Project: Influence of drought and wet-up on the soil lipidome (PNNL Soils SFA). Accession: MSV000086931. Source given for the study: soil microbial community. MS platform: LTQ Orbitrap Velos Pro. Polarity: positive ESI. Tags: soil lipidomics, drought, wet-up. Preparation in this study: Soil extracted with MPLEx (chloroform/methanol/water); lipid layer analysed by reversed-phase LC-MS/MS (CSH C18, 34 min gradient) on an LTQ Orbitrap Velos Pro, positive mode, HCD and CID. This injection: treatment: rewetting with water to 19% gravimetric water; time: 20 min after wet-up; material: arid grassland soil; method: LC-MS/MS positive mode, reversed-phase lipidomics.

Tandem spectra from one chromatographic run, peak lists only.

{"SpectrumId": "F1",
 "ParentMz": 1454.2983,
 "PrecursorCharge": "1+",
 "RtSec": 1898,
 "msms": [[1454.287, 100], [1436.324, 41], [847.008, 22], [1437.356, 14], [1435.600, 13], [1396.324, 11], [1318.483, 5], [1378.741, 5], [1057.971, 5], [1301.091, 4], [1177.079, 4], [1439.108, 4], [1296.126, 4], [1446.166, 4], [1410.159, 4], [1025.924, 4], [1021.266, 4], [1351.209, 4]]}

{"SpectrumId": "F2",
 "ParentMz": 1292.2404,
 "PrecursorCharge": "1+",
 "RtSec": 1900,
 "msms": [[1274.333, 100], [737.710, 50], [1218.372, 37], [719.708, 32], [645.669, 28], [701.655, 25], [553.650, 24], [1256.396, 24], [609.673, 21], [1200.360, 21], [627.744, 20], [683.726, 16], [551.608, 15], [569.577, 15], [611.782, 14], [665.760, 11], [1238.266, 11], [721.745, 10]]}

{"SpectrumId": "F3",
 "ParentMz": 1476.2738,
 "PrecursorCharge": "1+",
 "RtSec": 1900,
 "msms": [[1476.274, 100], [1475.628, 1], [1475.448, 1], [1475.156, 1]]}

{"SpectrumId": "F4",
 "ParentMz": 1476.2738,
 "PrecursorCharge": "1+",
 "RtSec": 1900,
 "msms": [[1476.514, 100]]}

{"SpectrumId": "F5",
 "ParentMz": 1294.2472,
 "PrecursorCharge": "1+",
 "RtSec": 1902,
 "msms": [[1276.301, 100], [1258.414, 30], [1294.236, 27], [738.713, 26], [1220.415, 25], [1202.403, 15], [720.749, 14], [739.781, 13], [702.731, 12], [737.682, 12], [554.622, 11], [628.786, 11], [646.736, 11], [553.590, 10], [629.687, 10], [610.673, 9], [609.688, 9], [721.791, 9]]}

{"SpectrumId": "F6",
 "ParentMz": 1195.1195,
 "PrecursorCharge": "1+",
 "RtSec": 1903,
 "msms": [[1178.162, 100], [1177.160, 84], [916.802, 23], [924.872, 16], [1159.267, 11], [890.819, 7], [1167.390, 7], [505.518, 7], [822.093, 6], [1135.278, 6], [1041.201, 6], [873.834, 6], [900.908, 6], [663.857, 6], [1153.845, 6], [463.475, 5], [577.575, 5], [1040.108, 5]]}

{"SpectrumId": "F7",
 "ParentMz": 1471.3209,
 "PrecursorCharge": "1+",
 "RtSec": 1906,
 "msms": [[1471.325, 100], [1454.424, 56], [1455.438, 31], [415.274, 27], [1199.156, 24], [1041.882, 23], [1215.204, 22], [1190.804, 18], [1392.368, 17], [639.596, 16], [605.527, 16], [1411.132, 15], [1401.178, 14], [1381.684, 14], [1369.939, 14], [824.751, 13], [1044.020, 12], [1410.217, 12]]}

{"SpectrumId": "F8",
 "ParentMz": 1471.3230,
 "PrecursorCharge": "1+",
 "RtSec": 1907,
 "msms": [[1452.854, 100], [1453.707, 41], [788.894, 26], [1454.354, 26], [1108.895, 18], [913.244, 17], [1334.956, 16], [908.629, 16], [1157.192, 15], [1428.486, 14], [627.531, 14], [1329.004, 14], [1443.687, 14], [1182.060, 12], [1116.248, 12], [1041.912, 11], [1395.277, 11], [1412.077, 11]]}

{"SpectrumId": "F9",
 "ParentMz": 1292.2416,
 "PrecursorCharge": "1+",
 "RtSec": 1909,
 "msms": [[1274.271, 100], [737.722, 59], [719.702, 34], [1218.262, 28], [701.771, 28], [1200.296, 23], [1256.333, 22], [609.588, 19], [627.729, 19], [553.545, 18], [645.669, 16], [683.706, 14], [551.532, 12], [611.604, 11], [629.730, 10], [663.635, 10], [569.578, 9], [721.788, 8]]}

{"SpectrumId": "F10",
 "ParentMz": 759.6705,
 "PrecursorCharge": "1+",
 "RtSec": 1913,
 "msms": [[701.663, 100], [683.674, 43], [665.754, 30]]}

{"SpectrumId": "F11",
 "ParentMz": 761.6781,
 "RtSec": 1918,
 "msms": [[761.678, 100], [184.073, 19], [667.606, 11], [495.343, 8], [402.356, 7], [403.361, 5], [385.329, 5], [401.356, 3], [666.599, 2], [386.334, 2], [323.129, 2], [626.395, 2], [286.754, 2], [141.122, 2], [161.859, 2], [294.321, 2], [159.974, 1], [463.851, 1]]}

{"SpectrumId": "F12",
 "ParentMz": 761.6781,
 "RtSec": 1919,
 "msms": [[703.691, 100], [685.699, 44], [702.802, 35], [667.693, 31], [743.602, 12], [684.830, 11], [666.796, 11]]}
